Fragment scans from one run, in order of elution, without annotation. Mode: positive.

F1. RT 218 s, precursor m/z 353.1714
105.069 [399]
121.039 [3667]
133.100 [907]
139.050 [9999]
140.052 [457]
141.055 [350]
143.082 [340]
151.114 [483]
161.093 [612]
317.151 [680]
335.161 [2822]
336.159 [599]
353.171 [3242]

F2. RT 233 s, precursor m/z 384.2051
177.109 [1160]
381.700 [1205]
382.200 [1214]
384.204 [9999]

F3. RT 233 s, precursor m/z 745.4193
415.174 [451]
745.419 [9999]

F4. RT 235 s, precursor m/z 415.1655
153.020 [744]
165.023 [418]
171.034 [1339]
183.032 [429]
189.045 [393]
191.038 [312]
209.048 [3171]
210.047 [418]
227.058 [9330]
228.062 [946]
245.069 [9999]
246.073 [1100]
247.072 [359]
263.079 [4152]
415.160 [1075]

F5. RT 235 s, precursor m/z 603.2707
209.049 [394]
227.058 [4873]
228.060 [629]
229.059 [153]
245.069 [6923]
246.070 [716]
247.068 [164]
263.080 [3481]
264.083 [521]
265.084 [115]
281.087 [180]
415.163 [9999]
416.167 [2561]
417.168 [398]
419.157 [200]
433.176 [500]

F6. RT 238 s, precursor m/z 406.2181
405.244 [5351]
406.217 [9999]

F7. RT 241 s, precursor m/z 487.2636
217.101 [378]
361.182 [403]
437.227 [635]
481.260 [446]
484.252 [1378]
484.750 [1549]
485.258 [439]
487.261 [9999]

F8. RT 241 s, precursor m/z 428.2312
166.088 [629]
202.108 [540]
425.728 [649]
428.230 [9999]

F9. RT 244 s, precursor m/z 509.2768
349.186 [487]
393.209 [370]
437.234 [445]
493.248 [506]
506.266 [1130]
506.777 [601]
509.274 [9999]

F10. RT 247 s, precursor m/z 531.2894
393.212 [636]
405.206 [527]
437.233 [381]
449.245 [554]
481.266 [476]
528.281 [1363]
528.785 [1319]
529.280 [1125]
531.288 [9999]

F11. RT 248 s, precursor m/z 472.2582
469.251 [571]
469.741 [845]
470.244 [451]
472.255 [9999]

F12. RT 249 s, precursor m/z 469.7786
133.086 [9999]

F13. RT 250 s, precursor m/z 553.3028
349.192 [380]
537.312 [421]
550.297 [438]
550.795 [1163]
551.304 [541]
553.304 [9999]

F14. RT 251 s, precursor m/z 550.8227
261.132 [8930]
305.153 [9999]
393.208 [9538]

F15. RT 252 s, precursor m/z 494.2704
133.087 [312]
177.110 [303]
277.094 [395]
491.263 [1049]
494.270 [9999]

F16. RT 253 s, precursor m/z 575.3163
261.131 [488]
437.241 [657]
481.261 [423]
525.292 [442]
528.292 [417]
572.306 [819]
572.806 [908]
573.319 [763]
575.314 [9999]

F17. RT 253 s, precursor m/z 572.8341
133.087 [5878]
166.088 [9999]
233.067 [5826]
305.161 [6373]
437.236 [6485]
481.259 [8681]
550.798 [5934]

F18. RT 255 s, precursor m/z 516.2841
133.084 [362]
144.076 [339]
513.268 [461]
513.776 [481]
516.282 [9999]

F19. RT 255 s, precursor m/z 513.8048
133.084 [9196]
144.077 [5847]
177.109 [9999]

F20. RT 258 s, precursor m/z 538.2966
133.083 [527]
144.078 [550]
166.097 [352]
535.783 [329]
538.297 [9999]

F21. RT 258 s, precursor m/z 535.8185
218.099 [9999]
221.137 [5190]

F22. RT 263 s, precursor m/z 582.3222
144.077 [530]
166.083 [546]
177.109 [550]
579.289 [426]
579.823 [649]
582.323 [9999]

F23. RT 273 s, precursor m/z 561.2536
327.142 [419]
561.250 [9999]

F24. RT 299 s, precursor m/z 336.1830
108.081 [1369]
120.081 [241]
121.088 [219]
134.084 [334]
135.091 [660]
136.099 [457]
149.108 [261]
150.116 [9999]
151.118 [922]
160.111 [563]
173.072 [206]
174.101 [205]
188.114 [210]
201.076 [540]
201.111 [249]
264.148 [205]
278.130 [214]
292.147 [355]
293.153 [600]
321.160 [3501]
322.159 [532]
336.183 [5800]

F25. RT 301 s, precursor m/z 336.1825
108.080 [949]
118.065 [279]
121.090 [252]
134.085 [307]
135.091 [705]
136.099 [279]
150.115 [9999]
151.117 [1002]
160.111 [749]
173.070 [458]
188.114 [371]
201.074 [647]
201.107 [266]
223.125 [253]
264.147 [308]
278.130 [391]
279.134 [307]
292.146 [357]
293.152 [684]
321.157 [3217]
322.161 [511]
336.181 [6279]

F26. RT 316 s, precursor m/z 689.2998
689.300 [9999]

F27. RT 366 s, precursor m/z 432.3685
107.086 [259]
121.040 [1488]
125.097 [359]
139.050 [9999]
140.053 [296]
233.227 [275]
243.208 [214]
279.231 [285]
325.279 [275]
343.289 [247]
391.297 [259]
417.273 [2090]

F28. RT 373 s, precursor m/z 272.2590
104.071 [4436]
272.259 [9999]

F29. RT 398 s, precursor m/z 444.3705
95.085 [461]
99.043 [1184]
107.085 [345]
109.101 [608]
119.085 [423]
121.101 [361]
133.100 [666]
135.116 [408]
137.132 [436]
147.117 [944]
149.132 [357]
161.132 [419]
163.146 [325]
245.225 [1655]
263.236 [1208]
307.263 [9999]
308.267 [2690]
309.267 [305]
323.256 [412]
325.272 [1592]
326.274 [353]
444.368 [4995]

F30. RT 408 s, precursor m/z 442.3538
93.068 [435]
95.088 [413]
99.043 [911]
107.086 [413]
109.101 [552]
121.099 [501]
141.125 [896]
169.154 [896]
183.136 [727]
211.170 [442]
251.231 [713]
261.221 [1429]
307.263 [603]
323.258 [9999]
324.261 [2724]
325.273 [1466]
442.352 [2175]

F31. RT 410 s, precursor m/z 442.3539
99.043 [309]
135.084 [307]
135.115 [399]
149.132 [304]
153.126 [1671]
154.132 [314]
163.109 [287]
197.151 [421]
251.238 [413]
261.222 [290]
307.257 [290]
323.256 [9999]
324.260 [2666]
325.269 [542]

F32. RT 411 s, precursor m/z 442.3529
95.083 [488]
99.044 [607]
107.085 [480]
109.100 [633]
121.103 [577]
135.117 [849]
153.126 [1355]
225.154 [577]
251.236 [398]
261.217 [626]
323.257 [9999]
324.259 [2512]
325.269 [1009]

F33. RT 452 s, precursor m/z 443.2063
142.937 [2037]
319.220 [369]
363.248 [555]
364.239 [447]
383.161 [382]
401.170 [349]
419.173 [895]
443.204 [9999]

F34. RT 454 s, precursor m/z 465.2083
365.143 [317]
383.155 [952]
385.292 [9999]
386.294 [2751]
387.297 [488]
401.169 [332]
419.179 [1861]
420.186 [316]
437.187 [445]
438.190 [244]

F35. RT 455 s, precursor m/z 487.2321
142.940 [1421]
365.145 [1001]
366.150 [383]
367.281 [502]
383.154 [1355]
384.157 [383]
401.168 [1013]
407.271 [820]
419.178 [3264]
420.180 [553]
424.181 [348]
437.189 [975]
438.187 [407]
487.231 [9999]

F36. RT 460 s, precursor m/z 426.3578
121.099 [649]
307.262 [9999]
308.266 [2624]
309.270 [681]
426.358 [1687]

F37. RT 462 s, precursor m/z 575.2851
239.080 [503]
455.329 [1103]
575.284 [9999]

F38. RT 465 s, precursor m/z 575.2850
239.078 [436]
265.101 [360]
455.328 [1492]
456.328 [556]
495.317 [424]
575.284 [9999]

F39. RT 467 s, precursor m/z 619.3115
499.356 [491]
500.362 [313]
619.308 [9999]

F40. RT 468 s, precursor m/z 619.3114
499.361 [928]
500.364 [298]
539.358 [130]
619.310 [9999]

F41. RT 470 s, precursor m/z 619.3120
142.940 [98]
149.020 [63]
239.088 [87]
280.066 [99]
351.188 [76]
499.360 [643]
500.364 [269]
501.363 [91]
539.347 [226]
540.365 [84]
596.117 [105]
617.284 [75]
619.310 [9999]

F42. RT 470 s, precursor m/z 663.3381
543.385 [324]
544.390 [240]
545.395 [93]
561.398 [115]
562.407 [102]
663.336 [9999]

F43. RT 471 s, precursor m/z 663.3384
543.384 [515]
544.390 [209]
583.372 [116]
663.336 [9999]

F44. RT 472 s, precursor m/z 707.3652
587.410 [534]
605.433 [222]
607.443 [338]
707.363 [9999]

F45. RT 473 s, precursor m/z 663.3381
543.385 [733]
544.399 [362]
661.400 [287]
663.339 [9999]

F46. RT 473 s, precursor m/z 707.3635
587.416 [424]
607.423 [189]
707.364 [9999]

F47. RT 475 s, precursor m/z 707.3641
371.152 [257]
587.411 [323]
588.424 [205]
605.434 [207]
707.362 [9999]

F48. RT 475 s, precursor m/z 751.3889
631.446 [228]
651.460 [264]
751.389 [9999]

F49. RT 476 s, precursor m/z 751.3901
632.450 [277]
650.449 [437]
651.456 [393]
751.388 [9999]

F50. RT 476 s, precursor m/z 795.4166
795.411 [9999]

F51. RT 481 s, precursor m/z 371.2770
95.085 [151]
283.264 [9999]
284.266 [1590]
285.277 [190]
309.280 [198]
310.312 [731]
371.277 [804]

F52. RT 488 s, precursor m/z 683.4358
683.436 [9999]

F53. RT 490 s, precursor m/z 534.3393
133.084 [481]
144.072 [463]
166.092 [477]
177.109 [543]
495.230 [481]
532.315 [468]
532.359 [666]
534.336 [9999]

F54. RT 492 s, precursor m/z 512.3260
162.987 [301]
269.250 [339]
433.245 [851]
509.334 [840]
509.808 [443]
510.332 [405]
512.324 [9999]

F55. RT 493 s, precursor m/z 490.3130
133.088 [497]
144.079 [451]
177.114 [469]
333.192 [630]
378.210 [383]
487.305 [644]
487.365 [426]
488.305 [394]
488.363 [404]
490.310 [9999]

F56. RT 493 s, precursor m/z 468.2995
166.090 [359]
189.042 [353]
333.188 [487]
443.776 [348]
465.306 [903]
465.790 [437]
466.293 [550]
468.297 [9999]

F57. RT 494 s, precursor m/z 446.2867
133.085 [468]
177.109 [677]
289.159 [468]
333.190 [534]
443.334 [1588]
443.777 [1371]
444.279 [529]
444.337 [963]
446.284 [9999]

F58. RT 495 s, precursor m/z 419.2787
127.037 [132]
171.062 [172]
199.094 [149]
277.096 [149]
293.137 [433]
297.277 [1448]
298.280 [935]
299.286 [337]
333.174 [244]
335.185 [143]
339.218 [205]
353.200 [249]
371.213 [124]
399.254 [139]
416.364 [169]
419.277 [9999]

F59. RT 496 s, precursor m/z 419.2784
233.070 [190]
289.160 [144]
293.134 [457]
297.214 [142]
297.279 [1235]
298.280 [1084]
299.286 [235]
333.168 [146]
335.190 [222]
339.224 [164]
353.197 [207]
371.212 [262]
399.255 [144]
399.753 [141]
416.374 [217]
419.277 [9999]

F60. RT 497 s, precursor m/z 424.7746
309.277 [9999]
310.275 [315]
324.325 [324]
339.221 [383]
372.221 [278]
385.177 [307]
422.268 [303]
424.770 [1164]

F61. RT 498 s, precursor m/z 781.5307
781.529 [9999]

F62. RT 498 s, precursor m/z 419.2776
187.068 [497]
293.138 [972]
297.278 [8910]
298.283 [7831]
299.286 [2309]
315.218 [706]
415.185 [514]
416.372 [1316]
417.380 [823]
419.277 [9999]

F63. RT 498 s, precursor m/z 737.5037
178.113 [79]
737.503 [9999]

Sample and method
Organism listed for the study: Homo sapiens
MS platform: maXis
Sample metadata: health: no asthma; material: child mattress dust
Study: Mattress Dust
